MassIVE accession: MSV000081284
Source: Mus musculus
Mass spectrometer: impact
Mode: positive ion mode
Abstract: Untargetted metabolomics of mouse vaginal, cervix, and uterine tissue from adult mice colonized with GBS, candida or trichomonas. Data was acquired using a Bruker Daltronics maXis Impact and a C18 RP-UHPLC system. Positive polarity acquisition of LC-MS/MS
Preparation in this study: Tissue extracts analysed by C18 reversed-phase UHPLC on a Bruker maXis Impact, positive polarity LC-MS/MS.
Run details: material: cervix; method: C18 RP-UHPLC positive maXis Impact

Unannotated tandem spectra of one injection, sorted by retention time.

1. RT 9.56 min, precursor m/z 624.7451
<moz>623.0321 622.0289 540.0061 477.9873</moz>
<abundance>17 100 11 4</abundance>

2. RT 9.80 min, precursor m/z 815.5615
<moz>815.5618 813.5220 812.5164 773.5203 771.4883 761.4692 759.4601 675.5270 674.5250 673.5110 463.2256 226.9534 207.9989 184.0746 164.0095 120.9643</moz>
<abundance>100 13 21 3 2 2 2 2 3 3 2 2 2 9 3 3</abundance>

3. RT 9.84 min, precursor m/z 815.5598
<moz>815.5620 813.5246 813.4496 812.5181 755.4923 675.5352 673.5207 226.9509 184.0736 167.9798 164.0103</moz>
<abundance>100 19 3 24 2 2 5 3 10 4 3</abundance>

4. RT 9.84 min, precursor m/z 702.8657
<moz>700.5873 678.4532 362.9269 226.9519 185.0768 184.0734 158.9638 90.9776</moz>
<abundance>8 4 8 57 6 100 12 5</abundance>

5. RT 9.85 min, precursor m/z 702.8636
<moz>700.5833 362.9234 294.9391 226.9512 185.0779 184.0738 158.9654 90.9774</moz>
<abundance>6 10 4 53 5 100 12 6</abundance>

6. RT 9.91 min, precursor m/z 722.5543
<moz>722.5551 720.4929 719.9930 719.4965 665.4672 664.4735 656.4858 655.4927 579.5325 578.5165 541.4820 540.4744 243.9444 226.9505 184.0746 146.9830 90.9774</moz>
<abundance>100 1 2 2 2 2 1 2 1 4 1 3 1 4 4 2 1</abundance>

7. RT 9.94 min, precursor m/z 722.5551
<moz>722.5529 720.5206 719.9877 719.4972 676.4377 665.4804 664.4595 655.4921 578.5228 540.4761 226.9531 216.9268 184.0761 158.9658</moz>
<abundance>100 3 5 7 3 3 6 6 16 4 10 4 6 3</abundance>

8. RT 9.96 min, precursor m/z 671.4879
<moz>671.4827 669.4743 649.4468 649.1025 648.7705 389.2215 352.8410 333.2049 265.9600 226.9517 129.9874 90.9781</moz>
<abundance>100 7 5 4 12 5 8 16 13 12 5 5</abundance>

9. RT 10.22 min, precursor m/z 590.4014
<moz>590.4007 588.5538 587.5493 587.4708 587.4251 587.3649 390.8523 320.8635 252.8761 226.9517 184.8887 142.9384</moz>
<abundance>83 44 100 8 6 5 6 10 11 12 8 7</abundance>

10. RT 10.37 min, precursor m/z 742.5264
<moz>742.5254 740.8322 740.5131 739.5063 700.4224 699.4091 619.5496 618.5384 603.5387 600.5107 599.5074 381.3176 380.3151 368.3523 341.3230 340.3252 313.2927 312.2931 311.2966 284.2677 283.2644 265.9623 255.2350 226.9522 197.9755 129.9890</moz>
<abundance>81 4 5 7 4 4 4 7 16 6 9 6 7 13 9 45 5 19 27 23 100 17 26 11 5 6</abundance>

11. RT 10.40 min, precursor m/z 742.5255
<moz>742.5256 740.8135 740.5088 739.5101 618.5405 604.5436 603.5350 600.4979 599.5078 380.3153 368.3539 341.3255 340.3210 312.2907 311.2947 284.2687 283.2649 265.9606 256.2357 255.2316 226.9515 164.0088 158.9645 129.9839 90.9788</moz>
<abundance>67 6 7 5 4 8 14 6 18 12 11 14 27 15 31 16 100 15 8 32 23 6 7 4 5</abundance>

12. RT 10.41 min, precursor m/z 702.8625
<moz>700.5159 700.4192 699.4901 699.4187 430.9124 362.9243 294.9399 265.9629 226.9516 184.0738 158.9641 90.9767</moz>
<abundance>8 10 10 15 6 20 9 6 100 9 22 6</abundance>

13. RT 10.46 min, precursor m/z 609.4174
<moz>609.4131 606.4311 265.9637 226.9548 200.9518 158.9632 129.9877 90.9783</moz>
<abundance>100 5 23 9 8 15 15 6</abundance>

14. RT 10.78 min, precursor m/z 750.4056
<moz>712.3830 711.3826 710.3870 709.3814 226.9524</moz>
<abundance>18 53 46 100 5</abundance>

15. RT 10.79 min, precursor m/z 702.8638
<moz>645.3686 430.9126 362.9272 294.9420 265.9645 226.9525 158.9643 90.9768</moz>
<abundance>7 6 12 5 7 100 25 8</abundance>

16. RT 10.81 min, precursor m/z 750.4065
<moz>713.3867 712.3820 711.3814 710.3852 709.3826 311.2935 283.2656 226.9522</moz>
<abundance>4 18 52 49 100 4 5 5</abundance>

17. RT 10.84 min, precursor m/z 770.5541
<moz>770.5574 646.5754 430.9157 408.3444 380.3172 369.3587 368.3542 362.9256 341.3222 340.3211 312.2993 311.2959 294.9403 284.2638 283.2629 226.9520 158.9655 90.9762</moz>
<abundance>55 7 12 8 6 7 32 15 7 31 15 62 6 8 65 100 14 7</abundance>

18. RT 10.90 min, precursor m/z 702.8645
<moz>430.9159 362.9287 294.9395 265.9649 226.9522 184.0736 158.9647 90.9781</moz>
<abundance>5 14 7 5 100 5 25 6</abundance>

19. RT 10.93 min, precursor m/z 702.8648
<moz>430.9221 362.9241 294.9400 265.9629 226.9526 184.0739 158.9641 90.9773</moz>
<abundance>7 15 6 9 100 6 28 6</abundance>

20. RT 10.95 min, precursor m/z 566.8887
<moz>546.5280 282.2806 280.2648 265.2723 264.2692 263.2581 262.2543 252.2684 226.9521 158.9647 90.9778</moz>
<abundance>4 21 6 21 100 5 28 11 85 47 21</abundance>

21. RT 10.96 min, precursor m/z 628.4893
<moz>561.5033 561.4462 560.5026 560.4354 226.9497 90.9766</moz>
<abundance>39 6 100 4 14 6</abundance>

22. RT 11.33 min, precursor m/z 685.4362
<moz>685.4364</moz>
<abundance>100</abundance>

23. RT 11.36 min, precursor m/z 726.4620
<moz>687.4434 686.4396 685.4365</moz>
<abundance>10 47 100</abundance>

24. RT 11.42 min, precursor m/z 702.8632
<moz>607.3898 430.9099 362.9252 294.9388 265.9617 227.9570 226.9515 158.9646 90.9763</moz>
<abundance>5 4 12 4 6 6 100 20 5</abundance>

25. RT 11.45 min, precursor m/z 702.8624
<moz>430.9138 362.9275 294.9397 265.9625 226.9519 158.9648 90.9763</moz>
<abundance>5 13 5 4 100 21 6</abundance>

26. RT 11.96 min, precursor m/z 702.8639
<moz>430.9142 362.9272 294.9397 226.9522 158.9636 90.9763</moz>
<abundance>4 13 5 100 30 9</abundance>

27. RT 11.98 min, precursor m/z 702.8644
<moz>362.9273 294.9390 265.9635 227.9552 226.9518 158.9646 90.9771</moz>
<abundance>14 7 5 4 100 31 9</abundance>

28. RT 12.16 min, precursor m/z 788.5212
<moz>788.5163 786.4985 785.4910 784.4921 746.4794 745.4760 744.4511 743.4610 651.5290 650.5258 649.5169 648.5063 647.5006 646.4886 645.4871 626.5219 625.5202 623.5120 447.9054 379.9174 362.9263 294.9354 243.9410 226.9520 184.0741 164.0087 158.9651 120.9659</moz>
<abundance>82 33 30 12 20 41 10 17 10 12 24 34 71 11 28 16 34 12 11 19 23 9 30 100 59 87 34 36</abundance>

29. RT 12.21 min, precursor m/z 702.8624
<moz>430.9151 362.9265 294.9397 226.9515 184.0727 158.9647 90.9768</moz>
<abundance>9 16 6 100 7 26 8</abundance>
